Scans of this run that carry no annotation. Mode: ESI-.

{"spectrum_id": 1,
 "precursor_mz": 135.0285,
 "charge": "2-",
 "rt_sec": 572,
 "ms2": [[71.0127,0.055],[72.9916,0.087],[75.0075,1.000],[77.7213,0.083],[77.7265,0.074],[77.7340,0.173],[77.7395,0.110],[77.7470,0.211],[77.7514,0.083],[77.7597,0.069],[77.7643,0.124],[77.7705,0.197],[77.7745,0.120],[77.7806,0.171],[77.7910,0.087],[93.4832,0.069],[101.0491,0.060],[121.4492,0.131],[121.4595,0.117],[121.4739,0.334],[121.4826,0.103],[121.4993,0.196],[121.5074,0.094],[121.5182,0.290],[121.5283,0.082],[121.5388,0.176],[121.5798,0.067],[135.0283,0.273]]}

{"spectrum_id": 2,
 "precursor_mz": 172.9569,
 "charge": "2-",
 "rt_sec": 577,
 "ms2": [[76.9687,0.048],[77.7333,0.025],[77.7456,0.038],[77.7679,0.041],[77.7775,0.029],[121.4478,0.024],[121.4708,0.049],[121.4966,0.026],[121.5148,0.054],[121.5342,0.020],[154.9462,1.000],[154.9831,0.020],[172.9568,0.118]]}

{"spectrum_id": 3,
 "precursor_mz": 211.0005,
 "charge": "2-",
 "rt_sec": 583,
 "ms2": [[62.9628,0.035],[77.7118,0.010],[77.7238,0.016],[77.7306,0.013],[77.7355,0.024],[77.7471,0.037],[77.7581,0.013],[77.7681,0.058],[77.7764,0.019],[77.7814,0.026],[78.3301,0.011],[78.9578,0.361],[81.1545,0.010],[93.4839,0.012],[96.9686,0.073],[101.6589,0.010],[120.9681,0.068],[121.4259,0.014],[121.4479,0.023],[121.4695,0.049],[121.4921,0.040],[121.5101,0.021],[121.5207,0.047],[121.5372,0.021],[121.5559,0.011],[211.0006,1.000],[213.3732,0.022],[232.2894,0.009]]}

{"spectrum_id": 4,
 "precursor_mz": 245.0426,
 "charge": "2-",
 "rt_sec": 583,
 "ms2": [[77.7197,0.057],[77.7240,0.050],[77.7311,0.077],[77.7361,0.084],[77.7423,0.119],[77.7479,0.118],[77.7543,0.056],[77.7675,0.243],[77.7769,0.125],[77.7821,0.085],[77.7914,0.053],[78.9578,0.866],[96.9680,0.055],[105.6850,0.050],[116.6153,0.052],[121.4261,0.075],[121.4488,0.137],[121.4716,0.271],[121.4935,0.175],[121.5031,0.076],[121.5108,0.152],[121.5219,0.132],[121.5383,0.158],[152.9946,0.641],[171.0046,0.253],[212.4350,0.077],[212.4561,0.111],[245.0424,1.000]]}

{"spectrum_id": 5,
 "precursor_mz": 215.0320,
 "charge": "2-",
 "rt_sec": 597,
 "ms2": [[56.0904,0.133],[59.0125,0.269],[66.2967,0.146],[77.7261,0.154],[77.7362,0.532],[77.7452,0.503],[77.7506,0.224],[77.7667,0.365],[77.7724,0.647],[77.7789,0.353],[77.7841,0.350],[93.4869,0.172],[111.0972,0.190],[120.5431,0.155],[121.4310,0.175],[121.4498,0.241],[121.4591,0.359],[121.4762,0.982],[121.4949,0.507],[121.5201,1.000],[121.5419,0.482],[152.4713,0.158],[213.2373,0.327],[233.5787,0.155]]}

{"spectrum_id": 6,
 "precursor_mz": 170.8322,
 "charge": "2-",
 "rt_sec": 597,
 "ms2": [[77.7342,0.007],[77.7436,0.006],[77.7489,0.015],[77.7706,0.016],[77.7781,0.007],[77.7831,0.009],[121.4533,0.009],[121.4715,0.010],[121.4820,0.008],[121.4905,0.006],[121.5014,0.013],[121.5148,0.005],[121.5256,0.012],[121.5391,0.007],[170.8322,1.000]]}

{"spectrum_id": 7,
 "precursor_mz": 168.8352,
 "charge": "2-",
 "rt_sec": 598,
 "ms2": [[71.0123,0.006],[77.7379,0.009],[77.7486,0.021],[77.7673,0.010],[77.7725,0.007],[77.7756,0.007],[77.7804,0.012],[121.4548,0.014],[121.4757,0.025],[121.4960,0.016],[121.5120,0.006],[121.5224,0.023],[121.5372,0.007],[168.8352,1.000]]}

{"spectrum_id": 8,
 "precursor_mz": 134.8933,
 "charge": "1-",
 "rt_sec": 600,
 "ms2": [[50.0547,0.006],[99.9245,0.116],[134.8934,1.000]]}

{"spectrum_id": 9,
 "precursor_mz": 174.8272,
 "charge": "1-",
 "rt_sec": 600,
 "ms2": [[77.7374,0.013],[77.7453,0.020],[77.7632,0.010],[77.7694,0.021],[77.7742,0.013],[77.7807,0.015],[121.4578,0.011],[121.4731,0.027],[121.4999,0.016],[121.5083,0.013],[121.5214,0.025],[121.5300,0.013],[121.5423,0.013],[174.8273,1.000]]}

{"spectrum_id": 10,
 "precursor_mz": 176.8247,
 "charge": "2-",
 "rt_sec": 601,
 "ms2": [[77.7109,0.019],[77.7185,0.020],[77.7256,0.024],[77.7345,0.054],[77.7430,0.046],[77.7482,0.038],[77.7524,0.035],[77.7571,0.025],[77.7618,0.028],[77.7688,0.088],[77.7732,0.042],[77.7799,0.066],[77.8037,0.018],[121.4277,0.021],[121.4462,0.038],[121.4566,0.036],[121.4738,0.106],[121.4821,0.043],[121.4911,0.038],[121.5009,0.031],[121.5122,0.076],[121.5232,0.039],[121.5318,0.029],[121.5352,0.030],[121.5447,0.039],[136.3281,0.019],[142.6581,0.019],[176.8249,1.000]]}

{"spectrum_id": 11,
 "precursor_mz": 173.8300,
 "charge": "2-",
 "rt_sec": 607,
 "ms2": [[67.2421,0.014],[77.7233,0.035],[77.7332,0.029],[77.7381,0.022],[77.7480,0.065],[77.7583,0.019],[77.7704,0.074],[77.7749,0.022],[77.7780,0.025],[77.7829,0.040],[79.3909,0.014],[93.4823,0.016],[93.4883,0.018],[121.4468,0.020],[121.4556,0.055],[121.4748,0.109],[121.4939,0.042],[121.5030,0.034],[121.5179,0.108],[121.5274,0.024],[121.5425,0.052],[136.8616,0.105],[138.8587,0.040],[148.7632,0.014],[155.4176,0.014],[155.9455,0.016],[173.8301,1.000],[182.7198,0.015]]}

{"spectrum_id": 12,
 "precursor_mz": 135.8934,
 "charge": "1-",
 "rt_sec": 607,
 "ms2": [[54.0634,0.017],[100.9246,0.141],[121.9397,0.019],[135.8935,1.000]]}

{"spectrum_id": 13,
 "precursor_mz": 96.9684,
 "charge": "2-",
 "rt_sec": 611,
 "ms2": [[75.7167,0.133],[75.9299,0.137],[77.7136,0.139],[77.7235,0.225],[77.7281,0.145],[77.7379,0.331],[77.7471,0.794],[77.7526,0.222],[77.7612,0.147],[77.7684,0.628],[77.7739,0.312],[77.7805,0.382],[77.7852,0.272],[78.9579,0.298],[78.9656,1.000],[103.8392,0.137]]}

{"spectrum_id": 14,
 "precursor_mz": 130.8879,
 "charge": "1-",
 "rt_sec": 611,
 "ms2": [[77.7235,0.012],[77.7360,0.022],[77.7484,0.021],[77.7712,0.023],[77.7808,0.024],[113.1306,0.005],[121.4486,0.012],[121.4715,0.030],[121.4965,0.024],[121.5158,0.030],[121.5351,0.011],[121.5454,0.013],[130.8880,1.000]]}

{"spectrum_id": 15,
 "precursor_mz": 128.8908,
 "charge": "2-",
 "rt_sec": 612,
 "ms2": [[50.4693,0.006],[60.4852,0.005],[77.7243,0.008],[77.7297,0.006],[77.7367,0.023],[77.7435,0.010],[77.7492,0.021],[77.7532,0.009],[77.7655,0.012],[77.7716,0.024],[77.7759,0.007],[77.7812,0.023],[77.7917,0.008],[86.9727,0.006],[89.8738,0.006],[93.4803,0.010],[121.4529,0.019],[121.4631,0.010],[121.4775,0.034],[121.5018,0.014],[121.5095,0.012],[121.5211,0.034],[121.5400,0.016],[125.4664,0.006],[125.8882,0.006],[128.8908,1.000]]}

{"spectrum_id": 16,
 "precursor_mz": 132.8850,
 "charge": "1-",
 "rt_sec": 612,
 "ms2": [[97.9302,0.028],[132.8848,1.000]]}

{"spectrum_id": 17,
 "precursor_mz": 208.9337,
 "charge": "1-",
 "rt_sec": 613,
 "ms2": [[77.7224,0.274],[77.7349,0.561],[77.7422,0.348],[77.7474,0.899],[77.7642,0.289],[77.7698,0.939],[77.7794,0.522],[121.4483,0.430],[121.4624,0.314],[121.4648,0.247],[121.4722,1.000],[121.4876,0.260],[121.4961,0.839],[121.5157,0.975],[121.5333,0.485],[121.5846,0.207]]}

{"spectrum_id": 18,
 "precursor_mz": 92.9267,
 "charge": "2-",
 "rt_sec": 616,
 "ms2": [[50.5469,0.137],[53.0761,0.140],[54.7625,0.142],[56.5620,0.142],[74.9896,0.256],[77.7312,0.318],[77.7359,0.292],[77.7422,0.423],[77.7474,0.364],[77.7541,0.262],[77.7587,0.271],[77.7635,0.176],[77.7678,1.000],[77.7766,0.235],[77.7815,0.245],[77.7911,0.163],[92.9269,0.984]]}

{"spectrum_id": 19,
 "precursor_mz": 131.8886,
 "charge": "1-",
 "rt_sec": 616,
 "ms2": [[60.0154,0.028],[107.8900,0.030],[131.8887,1.000]]}

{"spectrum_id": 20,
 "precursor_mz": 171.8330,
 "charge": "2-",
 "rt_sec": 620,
 "ms2": [[77.7156,0.013],[77.7218,0.021],[77.7275,0.018],[77.7357,0.025],[77.7436,0.065],[77.7489,0.026],[77.7574,0.029],[77.7624,0.015],[77.7680,0.093],[77.7788,0.057],[93.4791,0.019],[121.4527,0.024],[121.4684,0.063],[121.4791,0.027],[121.4954,0.075],[121.5169,0.097],[121.5372,0.046],[134.8641,0.259],[136.8615,0.267],[171.8330,1.000]]}

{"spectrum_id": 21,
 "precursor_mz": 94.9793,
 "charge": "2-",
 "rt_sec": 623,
 "ms2": [[76.9688,1.000],[77.7677,0.021],[94.9793,0.335]]}

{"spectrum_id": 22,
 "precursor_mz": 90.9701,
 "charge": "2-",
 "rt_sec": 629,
 "ms2": [[59.9661,0.121],[74.9895,1.000],[75.9608,0.073],[77.7132,0.027],[77.7221,0.022],[77.7265,0.021],[77.7351,0.065],[77.7485,0.086],[77.7569,0.032],[77.7671,0.081],[77.7723,0.037],[77.7780,0.038],[77.7829,0.028],[77.8154,0.024],[90.9700,0.358],[93.0001,0.735]]}

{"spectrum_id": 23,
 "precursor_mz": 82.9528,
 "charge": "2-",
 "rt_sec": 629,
 "ms2": [[58.6326,0.016],[66.9579,0.087],[69.8534,0.017],[77.7240,0.039],[77.7320,0.034],[77.7374,0.028],[77.7451,0.085],[77.7587,0.027],[77.7696,0.092],[77.7744,0.021],[77.7803,0.059],[77.7912,0.021],[77.8024,0.018],[82.9529,1.000],[87.5040,0.017]]}

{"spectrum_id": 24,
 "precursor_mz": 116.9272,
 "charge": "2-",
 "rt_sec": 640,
 "ms2": [[63.9850,0.019],[66.1583,0.017],[69.3892,0.019],[75.2738,0.021],[77.7242,0.026],[77.7342,0.071],[77.7399,0.023],[77.7443,0.071],[77.7501,0.055],[77.7554,0.022],[77.7600,0.033],[77.7676,0.087],[77.7806,0.083],[77.7938,0.018],[77.8017,0.028],[93.4865,0.024],[99.9245,0.642],[116.9271,1.000],[121.4550,0.041],[121.4747,0.133],[121.4950,0.085],[121.5044,0.034],[121.5189,0.132],[121.5453,0.041],[130.6550,0.020]]}

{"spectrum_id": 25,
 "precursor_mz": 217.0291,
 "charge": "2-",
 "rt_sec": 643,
 "ms2": [[60.2190,0.173],[70.5080,0.158],[75.7987,0.192],[77.7260,0.312],[77.7362,0.378],[77.7411,0.347],[77.7510,0.576],[77.7607,0.174],[77.7656,0.274],[77.7684,0.269],[77.7733,0.620],[77.7777,0.542],[77.7804,0.289],[77.7856,0.339],[82.9322,0.156],[121.4583,0.520],[121.4779,0.960],[121.4958,0.498],[121.5066,0.306],[121.5201,1.000],[121.5302,0.353],[121.5447,0.499],[121.5541,0.225],[184.4131,0.171],[207.0847,0.184],[208.9585,0.179],[213.1765,0.394],[230.2566,0.179]]}

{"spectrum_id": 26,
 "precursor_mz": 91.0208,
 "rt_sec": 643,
 "ms2": [[59.9661,0.087],[65.6781,0.021],[74.9895,1.000],[75.9610,0.054],[77.7222,0.024],[77.7350,0.054],[77.7430,0.041],[77.7480,0.096],[77.7546,0.024],[77.7626,0.031],[77.7721,0.083],[77.7774,0.030],[77.7821,0.069],[77.7930,0.021],[91.0208,0.101]]}

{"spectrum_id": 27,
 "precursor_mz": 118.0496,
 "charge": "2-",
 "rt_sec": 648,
 "ms2": [[72.0078,0.484],[74.0235,1.000],[77.7383,0.025],[77.7478,0.057],[77.7703,0.056],[77.7775,0.023],[77.7824,0.038],[118.0496,0.148],[121.4766,0.070],[121.4951,0.033],[121.5106,0.021],[121.5203,0.059],[121.5345,0.025],[121.5436,0.031]]}

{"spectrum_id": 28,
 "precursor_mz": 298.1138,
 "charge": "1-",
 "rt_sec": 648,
 "ms2": [[71.9853,0.059],[72.0078,0.085],[74.0233,0.133],[118.0497,1.000],[214.9104,0.076],[215.9475,0.067]]}

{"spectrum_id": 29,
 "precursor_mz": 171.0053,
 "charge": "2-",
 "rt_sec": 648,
 "ms2": [[77.7350,0.036],[77.7468,0.052],[77.7692,0.056],[77.7777,0.024],[78.9578,1.000],[96.9685,0.061],[121.4552,0.030],[121.4675,0.021],[121.4785,0.046],[121.5094,0.022],[121.5190,0.060],[121.5384,0.022],[171.0063,0.169]]}

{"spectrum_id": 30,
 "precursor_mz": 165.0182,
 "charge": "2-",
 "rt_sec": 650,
 "ms2": [[77.7226,0.033],[77.7340,0.058],[77.7465,0.083],[77.7580,0.024],[77.7673,0.071],[77.7732,0.034],[77.7824,0.044],[121.0282,1.000],[121.4575,0.029],[121.4702,0.067],[121.4809,0.027],[121.4938,0.072],[121.5051,0.045],[121.5234,0.073],[121.5412,0.055],[165.0180,0.097]]}

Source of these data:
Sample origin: Homo sapiens
Instrument: Thermo Q Exactive HF hybrid Orbitrap
Study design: Pancreatic cancer cells were treated with the glutamine antagonist DON or vehicle to test how broad glutamine antagonism affects metabolism. Lipidomics of treated cells examined changes in membrane lipids.
Treatment: DON (6-diazo-5-oxo-L-norleucine)
Material: cultured PDAC cells
Sample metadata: chromatography: HILIC; WatersTM CSH-C18 (2.1 x100 mm, 1.7 μm)
Study: Targeting Pancreatic Cancer Metabolic Dependencies through Glutamine Antagonism (Lipidomics-human)
